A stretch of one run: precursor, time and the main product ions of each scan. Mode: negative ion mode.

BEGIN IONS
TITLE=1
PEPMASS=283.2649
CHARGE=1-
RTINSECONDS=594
225.1134 16
283.2645 999
END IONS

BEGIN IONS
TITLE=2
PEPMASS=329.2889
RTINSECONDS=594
221.1548 37
236.1072 73
283.2619 444
284.2687 89
311.2765 88
312.2825 34
313.2554 141
329.2879 999
END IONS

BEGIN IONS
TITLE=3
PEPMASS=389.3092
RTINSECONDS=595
329.2840 999
END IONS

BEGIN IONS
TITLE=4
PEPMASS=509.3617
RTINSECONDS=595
433.2633 999
END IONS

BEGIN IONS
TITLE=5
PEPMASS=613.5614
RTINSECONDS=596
283.2647 999
284.2684 165
END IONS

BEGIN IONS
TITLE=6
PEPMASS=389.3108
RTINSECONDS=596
329.2824 999
329.2892 789
END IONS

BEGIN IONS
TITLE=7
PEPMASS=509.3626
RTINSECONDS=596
363.1888 999
END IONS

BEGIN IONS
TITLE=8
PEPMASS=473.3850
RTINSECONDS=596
219.0854 202
473.3861 999
END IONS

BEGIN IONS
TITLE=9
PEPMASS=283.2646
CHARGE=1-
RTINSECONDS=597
283.2294 5
283.2645 999
283.2845 7
END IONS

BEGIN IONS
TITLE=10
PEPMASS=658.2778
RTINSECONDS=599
101.0609 482
126.9046 623
284.2592 999
448.2423 458
656.4931 835
END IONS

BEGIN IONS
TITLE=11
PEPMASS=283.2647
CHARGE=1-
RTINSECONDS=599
193.8865 6
283.2649 999
END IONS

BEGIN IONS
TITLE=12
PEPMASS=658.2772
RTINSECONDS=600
284.2599 421
312.2906 502
374.2375 999
375.2423 205
611.3297 238
656.4929 631
END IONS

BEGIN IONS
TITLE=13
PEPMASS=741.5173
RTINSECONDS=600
126.9059 378
678.4597 170
741.5071 999
741.5245 819
END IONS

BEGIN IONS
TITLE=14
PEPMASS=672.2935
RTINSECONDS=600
264.9946 258
284.2588 999
285.2608 202
428.2357 147
448.2439 297
488.2567 365
610.5026 151
END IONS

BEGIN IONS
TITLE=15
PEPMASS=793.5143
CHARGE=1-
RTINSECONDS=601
791.4996 82
793.5129 999
END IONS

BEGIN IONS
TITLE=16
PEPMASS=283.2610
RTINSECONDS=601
167.4791 12
283.2650 999
END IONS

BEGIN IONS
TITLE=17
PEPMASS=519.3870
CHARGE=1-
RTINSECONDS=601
446.6611 70
473.3852 999
474.3899 388
475.3861 75
END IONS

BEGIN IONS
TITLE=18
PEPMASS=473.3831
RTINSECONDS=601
219.0914 209
387.2741 217
473.3848 999
END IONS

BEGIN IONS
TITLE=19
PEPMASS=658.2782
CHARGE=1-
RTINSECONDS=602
126.9049 400
260.9805 484
284.2564 915
284.2661 389
312.2950 578
374.2423 736
656.4918 999
END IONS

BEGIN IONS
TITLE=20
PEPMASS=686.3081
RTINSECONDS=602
296.2574 170
496.2877 183
641.5745 999
642.5670 192
684.5038 179
END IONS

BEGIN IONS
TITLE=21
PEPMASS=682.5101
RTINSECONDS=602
126.9048 257
343.0131 98
400.2504 253
682.5071 999
END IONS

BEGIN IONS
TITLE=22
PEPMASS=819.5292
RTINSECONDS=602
301.2184 128
819.5316 999
END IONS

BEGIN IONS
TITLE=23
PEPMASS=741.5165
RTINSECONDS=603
126.9049 209
677.4545 176
680.6214 213
741.5139 999
END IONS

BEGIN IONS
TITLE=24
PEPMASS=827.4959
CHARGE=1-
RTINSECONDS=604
247.1708 687
248.1742 109
253.0946 46
301.2179 999
302.2209 184
537.3069 125
END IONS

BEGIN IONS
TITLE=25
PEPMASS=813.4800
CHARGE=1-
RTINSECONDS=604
247.1706 740
248.1756 57
253.0933 55
301.2178 999
302.2209 199
483.2628 54
537.3080 92
538.3102 51
813.4751 85
END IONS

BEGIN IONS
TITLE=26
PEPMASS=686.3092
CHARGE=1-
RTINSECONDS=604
296.2596 258
312.2868 271
641.5753 999
642.5812 199
END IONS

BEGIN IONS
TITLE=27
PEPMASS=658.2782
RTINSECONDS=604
126.9044 437
284.2620 999
312.2921 504
313.2956 445
372.2168 453
593.3196 369
611.3295 604
612.3364 512
656.4951 789
END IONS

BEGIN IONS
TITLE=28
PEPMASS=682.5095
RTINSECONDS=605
126.9053 500
312.2865 370
682.5127 999
END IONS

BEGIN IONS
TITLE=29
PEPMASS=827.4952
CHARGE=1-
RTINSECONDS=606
247.1711 655
248.1748 112
253.0926 44
301.2178 999
302.2213 193
483.2596 52
537.3080 115
END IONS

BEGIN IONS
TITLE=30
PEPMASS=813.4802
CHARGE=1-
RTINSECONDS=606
247.1708 633
248.1742 130
253.0938 45
301.2176 999
302.2215 235
483.2610 43
537.3051 114
538.3068 42
813.4808 87
END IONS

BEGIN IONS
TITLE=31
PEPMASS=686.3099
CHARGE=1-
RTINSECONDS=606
126.9055 500
296.2602 653
641.5679 999
642.5770 564
END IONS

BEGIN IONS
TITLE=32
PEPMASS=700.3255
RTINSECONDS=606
210.9538 95
245.0019 122
312.2912 576
357.0929 95
456.2723 105
476.2786 147
496.2819 172
516.2941 132
641.5740 999
642.5771 456
END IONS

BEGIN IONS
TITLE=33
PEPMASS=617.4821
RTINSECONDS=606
126.9056 205
363.1851 965
364.1855 373
365.1748 210
531.3764 736
532.3763 430
601.4229 268
601.4506 999
602.4552 965
617.4788 492
END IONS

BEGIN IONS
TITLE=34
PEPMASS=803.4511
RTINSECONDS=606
126.9048 653
220.1487 419
275.1997 435
477.3071 370
803.4399 653
803.4612 999
END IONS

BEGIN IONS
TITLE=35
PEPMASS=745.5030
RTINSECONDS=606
126.9055 330
253.2188 478
745.5046 999
END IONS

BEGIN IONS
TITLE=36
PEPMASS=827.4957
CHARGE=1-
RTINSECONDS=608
247.1707 611
248.1755 75
253.0932 45
301.2181 999
302.2227 148
483.2599 52
537.3051 77
767.4738 42
END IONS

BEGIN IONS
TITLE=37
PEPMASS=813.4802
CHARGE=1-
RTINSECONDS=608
247.1705 647
248.1763 98
301.2184 999
302.2199 196
483.2623 75
537.3040 159
813.4781 144
END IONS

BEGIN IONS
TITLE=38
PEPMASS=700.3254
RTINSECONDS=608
312.2503 74
312.2926 999
313.2956 113
456.2708 105
476.2773 111
641.5735 678
642.5441 96
642.5764 364
END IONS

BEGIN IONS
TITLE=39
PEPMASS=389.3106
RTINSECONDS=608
329.2887 999
END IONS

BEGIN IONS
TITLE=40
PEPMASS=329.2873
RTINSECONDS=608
236.1028 58
283.2647 75
311.2772 44
312.2806 30
313.2591 65
314.2608 38
329.2893 999
END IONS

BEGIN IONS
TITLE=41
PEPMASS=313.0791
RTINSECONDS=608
282.0131 999
END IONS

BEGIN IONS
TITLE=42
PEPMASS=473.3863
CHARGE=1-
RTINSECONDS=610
387.2720 146
473.3845 999
END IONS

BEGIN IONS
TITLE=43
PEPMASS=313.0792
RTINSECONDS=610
253.2173 999
END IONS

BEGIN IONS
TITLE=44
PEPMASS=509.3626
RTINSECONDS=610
126.9041 999
END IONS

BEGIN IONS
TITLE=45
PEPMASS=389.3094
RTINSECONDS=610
329.2907 999
END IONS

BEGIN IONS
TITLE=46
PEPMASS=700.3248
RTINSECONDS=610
312.2918 745
313.2960 168
456.2705 69
457.2720 65
496.2882 74
516.2905 81
517.2894 72
616.2871 99
641.5754 999
642.5748 291
END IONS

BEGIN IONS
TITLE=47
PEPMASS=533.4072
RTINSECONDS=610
126.9039 85
473.3857 999
474.3877 349
475.3841 55
END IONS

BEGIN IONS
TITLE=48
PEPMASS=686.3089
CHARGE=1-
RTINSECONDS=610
312.2874 764
641.5711 999
642.5756 595
END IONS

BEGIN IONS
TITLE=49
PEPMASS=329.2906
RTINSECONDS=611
283.2641 68
311.2758 99
312.2802 53
313.2543 46
329.2883 999
END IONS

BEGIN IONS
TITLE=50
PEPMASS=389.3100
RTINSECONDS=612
329.2882 999
330.2905 828
END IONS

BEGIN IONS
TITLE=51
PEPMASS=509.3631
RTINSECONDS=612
363.1880 863
383.3115 999
END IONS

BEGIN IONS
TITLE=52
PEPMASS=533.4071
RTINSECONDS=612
473.3859 999
474.3885 301
475.3927 98
END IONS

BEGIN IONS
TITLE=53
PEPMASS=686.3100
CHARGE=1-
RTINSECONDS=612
312.2917 379
641.5742 999
642.5720 290
END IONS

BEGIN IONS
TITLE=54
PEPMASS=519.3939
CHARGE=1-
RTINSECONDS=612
473.3853 999
474.3896 324
475.2930 48
475.3843 71
END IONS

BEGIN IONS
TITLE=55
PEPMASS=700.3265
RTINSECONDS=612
264.9902 97
312.2914 975
313.2951 90
426.2801 94
456.2676 133
476.2723 99
496.2806 105
540.2617 88
641.5732 999
642.5830 418
END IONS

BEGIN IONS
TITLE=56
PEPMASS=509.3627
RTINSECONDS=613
509.2693 999
END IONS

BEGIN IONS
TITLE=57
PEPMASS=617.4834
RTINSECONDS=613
363.1853 853
364.1858 474
531.3742 999
532.3738 557
601.4553 848
602.4467 370
602.4597 447
603.4520 187
617.4877 611
END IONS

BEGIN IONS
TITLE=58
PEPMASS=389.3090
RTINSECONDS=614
329.2823 999
END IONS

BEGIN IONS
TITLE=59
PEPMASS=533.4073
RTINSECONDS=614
473.3858 999
474.3894 258
475.3866 85
END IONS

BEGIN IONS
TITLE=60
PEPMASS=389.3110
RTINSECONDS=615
329.2848 999
END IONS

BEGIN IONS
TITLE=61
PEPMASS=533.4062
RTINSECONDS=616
126.9060 44
473.3860 999
474.3895 390
475.3766 69
END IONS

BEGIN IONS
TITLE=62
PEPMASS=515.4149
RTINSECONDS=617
126.9061 395
515.4179 999
END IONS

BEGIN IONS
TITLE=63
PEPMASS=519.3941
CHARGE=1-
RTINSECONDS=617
219.0880 49
473.3848 999
474.3871 309
475.3770 43
475.3889 42
END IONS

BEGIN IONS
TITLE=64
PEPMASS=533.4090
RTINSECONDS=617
126.9056 138
219.0854 48
473.3859 999
474.3878 487
475.3861 78
END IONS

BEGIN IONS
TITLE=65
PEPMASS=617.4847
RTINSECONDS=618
141.0202 99
283.2650 116
363.1860 555
364.1886 158
531.3723 523
532.3748 291
601.4499 999
602.4523 358
617.4829 405
END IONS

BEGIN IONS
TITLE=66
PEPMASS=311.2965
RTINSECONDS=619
188.2768 215
221.0668 220
311.2979 999
END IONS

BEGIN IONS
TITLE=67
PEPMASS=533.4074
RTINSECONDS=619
126.9033 81
473.3860 999
474.3874 570
475.3824 111
END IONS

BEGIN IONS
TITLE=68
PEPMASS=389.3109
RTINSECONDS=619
329.2881 999
END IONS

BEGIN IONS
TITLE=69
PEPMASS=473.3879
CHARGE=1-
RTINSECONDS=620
387.2747 64
387.2793 64
457.3507 64
473.3861 999
END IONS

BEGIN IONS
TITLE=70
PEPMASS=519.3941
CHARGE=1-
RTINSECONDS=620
200.6332 47
473.3874 999
474.3871 394
475.3866 122
END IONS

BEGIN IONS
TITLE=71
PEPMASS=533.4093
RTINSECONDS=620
126.9054 53
473.3858 999
474.3906 385
475.3884 58
END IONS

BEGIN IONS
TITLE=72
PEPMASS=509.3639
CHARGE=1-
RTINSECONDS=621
363.1871 999
END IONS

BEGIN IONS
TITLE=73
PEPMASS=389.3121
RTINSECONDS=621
329.2838 999
331.2820 558
END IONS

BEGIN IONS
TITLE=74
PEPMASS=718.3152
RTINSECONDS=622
126.9051 134
282.2827 168
284.2955 251
312.2913 999
626.3462 154
END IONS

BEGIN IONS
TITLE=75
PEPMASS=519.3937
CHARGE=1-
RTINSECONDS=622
126.9062 75
189.0972 52
457.3568 57
473.3872 999
474.3872 374
475.3885 73
END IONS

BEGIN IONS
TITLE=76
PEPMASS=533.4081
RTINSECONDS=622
473.3853 999
474.3887 299
475.3859 83
END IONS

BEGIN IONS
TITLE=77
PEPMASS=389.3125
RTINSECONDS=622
329.2857 517
329.2939 999
END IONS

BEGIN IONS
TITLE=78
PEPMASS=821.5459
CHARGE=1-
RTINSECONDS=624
114.8144 92
126.9050 443
819.7416 95
821.5449 999
END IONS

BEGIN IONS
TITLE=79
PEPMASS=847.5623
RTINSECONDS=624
126.9062 637
847.5624 999
END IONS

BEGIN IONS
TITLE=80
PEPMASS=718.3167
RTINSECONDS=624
126.9063 210
164.9973 147
270.2102 144
284.2940 301
312.2786 128
312.2923 999
END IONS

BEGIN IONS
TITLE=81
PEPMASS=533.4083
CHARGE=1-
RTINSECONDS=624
473.3847 999
474.3891 383
475.3863 67
END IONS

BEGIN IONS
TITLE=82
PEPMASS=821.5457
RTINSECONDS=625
126.9056 963
819.5273 131
821.5501 999
END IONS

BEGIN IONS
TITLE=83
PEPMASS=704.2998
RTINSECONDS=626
312.2936 228
641.5687 247
642.5788 999
643.5754 374
644.5771 225
END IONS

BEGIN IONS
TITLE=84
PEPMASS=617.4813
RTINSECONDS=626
141.0165 180
363.1846 988
364.1844 233
531.3748 999
532.3783 261
533.3672 226
580.6519 205
601.4517 907
602.4579 480
617.4860 494
END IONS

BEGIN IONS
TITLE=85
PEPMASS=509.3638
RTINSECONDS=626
509.2553 999
END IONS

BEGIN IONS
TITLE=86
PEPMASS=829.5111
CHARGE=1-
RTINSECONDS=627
249.1866 500
250.1906 118
275.2002 47
301.2178 999
302.2205 193
485.2759 48
537.3052 123
538.3069 44
785.6694 61
END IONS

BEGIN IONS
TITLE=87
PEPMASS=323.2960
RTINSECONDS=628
323.2964 999
END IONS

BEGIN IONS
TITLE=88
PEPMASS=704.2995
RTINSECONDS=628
126.9062 118
312.2941 107
641.5792 227
642.5752 999
643.5754 497
644.5786 102
END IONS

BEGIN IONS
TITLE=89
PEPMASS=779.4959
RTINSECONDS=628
249.1866 840
250.1908 87
251.2017 999
252.2037 122
473.3861 61
487.2903 182
488.2976 63
617.4891 56
701.5341 73
719.4742 108
END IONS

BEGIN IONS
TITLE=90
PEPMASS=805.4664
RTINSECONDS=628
126.9059 643
161.0992 588
275.2009 269
329.2873 219
473.3860 237
805.4681 999
END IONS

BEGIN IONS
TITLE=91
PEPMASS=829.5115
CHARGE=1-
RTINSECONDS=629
249.1864 658
250.1903 113
253.0949 40
301.2174 999
302.2208 218
485.2764 58
537.3063 116
538.3126 43
769.4840 42
785.6631 44
END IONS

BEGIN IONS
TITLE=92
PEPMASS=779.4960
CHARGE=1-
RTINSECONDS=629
249.1868 999
250.1912 136
251.2017 868
252.2057 263
253.0931 93
305.1987 50
485.2799 91
487.2869 177
701.5406 49
719.4661 50
END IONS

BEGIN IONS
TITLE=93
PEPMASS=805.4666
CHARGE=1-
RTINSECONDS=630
126.9049 489
255.2321 307
277.2215 208
282.9603 297
329.2859 276
473.3843 213
805.4648 999
END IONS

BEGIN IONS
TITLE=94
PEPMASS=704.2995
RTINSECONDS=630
312.2937 130
641.5804 257
642.5771 999
643.5826 491
END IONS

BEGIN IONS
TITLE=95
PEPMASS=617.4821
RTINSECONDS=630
126.9054 111
363.1860 999
364.1855 225
365.1842 192
531.3709 768
532.3779 381
601.4525 738
602.4557 259
603.4613 186
617.4808 317
END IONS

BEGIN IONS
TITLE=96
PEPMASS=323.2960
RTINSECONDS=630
323.2950 999
END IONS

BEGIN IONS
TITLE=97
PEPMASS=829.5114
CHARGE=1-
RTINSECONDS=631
249.1867 582
250.1892 72
253.0927 55
301.2185 999
302.2105 45
302.2217 180
485.2786 59
537.3068 112
769.4908 45
785.6685 55
END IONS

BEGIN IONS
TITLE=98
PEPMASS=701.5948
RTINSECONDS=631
312.2937 210
313.2926 103
616.2797 49
641.5741 999
642.5798 515
643.5767 164
END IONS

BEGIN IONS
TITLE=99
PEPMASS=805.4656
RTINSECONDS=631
126.9049 710
239.0602 382
301.2159 320
805.4675 999
END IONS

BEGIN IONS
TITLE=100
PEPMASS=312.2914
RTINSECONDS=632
311.2958 462
312.2961 999
END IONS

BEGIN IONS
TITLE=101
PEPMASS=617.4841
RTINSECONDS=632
314.7598 136
363.1840 999
364.1866 204
531.3713 968
532.3757 472
533.3717 154
601.4523 873
602.4515 444
603.4664 133
617.4850 429
END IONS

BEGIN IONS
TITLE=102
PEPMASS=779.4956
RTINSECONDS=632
235.0825 115
249.1868 800
250.1914 96
251.2022 999
252.2039 87
253.0952 59
305.2488 110
486.2730 57
487.2924 175
701.5421 68
END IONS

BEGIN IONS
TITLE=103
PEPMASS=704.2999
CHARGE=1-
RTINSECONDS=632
126.9059 65
313.2916 65
336.3567 72
616.2798 67
641.5722 144
642.5777 999
643.5676 218
643.5793 210
644.5783 107
702.5464 119
END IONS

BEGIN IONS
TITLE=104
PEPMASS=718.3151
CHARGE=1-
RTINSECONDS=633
251.2017 59
312.2910 999
313.2949 216
END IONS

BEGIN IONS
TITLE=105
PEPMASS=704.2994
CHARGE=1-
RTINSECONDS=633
312.2891 176
313.2953 84
641.5734 57
642.5475 76
642.5784 999
643.5746 414
644.5705 110
645.5748 56
END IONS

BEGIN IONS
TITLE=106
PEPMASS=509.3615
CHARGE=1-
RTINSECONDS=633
363.1848 999
END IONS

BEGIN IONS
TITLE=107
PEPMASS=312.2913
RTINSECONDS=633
264.2716 999
END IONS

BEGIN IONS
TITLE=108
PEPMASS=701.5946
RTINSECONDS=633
312.2920 119
641.5746 999
642.5767 494
643.5748 117
END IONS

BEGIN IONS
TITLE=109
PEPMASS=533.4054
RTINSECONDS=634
473.3857 999
474.3881 506
475.3855 59
END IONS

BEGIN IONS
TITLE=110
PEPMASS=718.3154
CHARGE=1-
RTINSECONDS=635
312.2917 999
313.2962 122
END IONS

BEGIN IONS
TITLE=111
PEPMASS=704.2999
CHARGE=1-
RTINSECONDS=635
312.2906 304
530.1795 96
641.5765 160
642.5758 999
643.5792 377
644.5799 128
702.5499 92
END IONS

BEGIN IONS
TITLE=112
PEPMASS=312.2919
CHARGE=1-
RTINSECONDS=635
221.0695 534
312.2924 999
END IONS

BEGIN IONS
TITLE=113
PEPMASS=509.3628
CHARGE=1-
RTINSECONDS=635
363.1829 999
END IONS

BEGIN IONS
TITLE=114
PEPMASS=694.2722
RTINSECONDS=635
126.9041 999
237.8228 565
533.3520 652
636.5217 680
END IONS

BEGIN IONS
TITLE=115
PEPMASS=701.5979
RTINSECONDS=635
312.2918 141
456.2739 67
641.5746 999
642.5777 552
642.6425 48
643.5381 94
643.5760 177
END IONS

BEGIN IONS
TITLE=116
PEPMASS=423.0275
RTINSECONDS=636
423.4211 999
END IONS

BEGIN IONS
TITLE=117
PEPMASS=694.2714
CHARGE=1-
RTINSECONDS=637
126.9052 999
END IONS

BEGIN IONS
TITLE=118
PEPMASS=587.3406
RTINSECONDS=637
112.9852 698
255.2327 590
425.1300 211
533.3511 999
533.3813 166
534.3592 301
535.3486 211
585.4953 329
END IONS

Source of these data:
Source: Asparagopsis taxiformis
Instrument: Bruker timsTOF
Preparation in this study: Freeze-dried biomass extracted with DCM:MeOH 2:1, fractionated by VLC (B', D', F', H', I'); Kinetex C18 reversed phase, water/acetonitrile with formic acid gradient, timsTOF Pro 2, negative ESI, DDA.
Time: Winter
Material: gametophyte thalli
Sampling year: 2023
Extract: crude extract
Data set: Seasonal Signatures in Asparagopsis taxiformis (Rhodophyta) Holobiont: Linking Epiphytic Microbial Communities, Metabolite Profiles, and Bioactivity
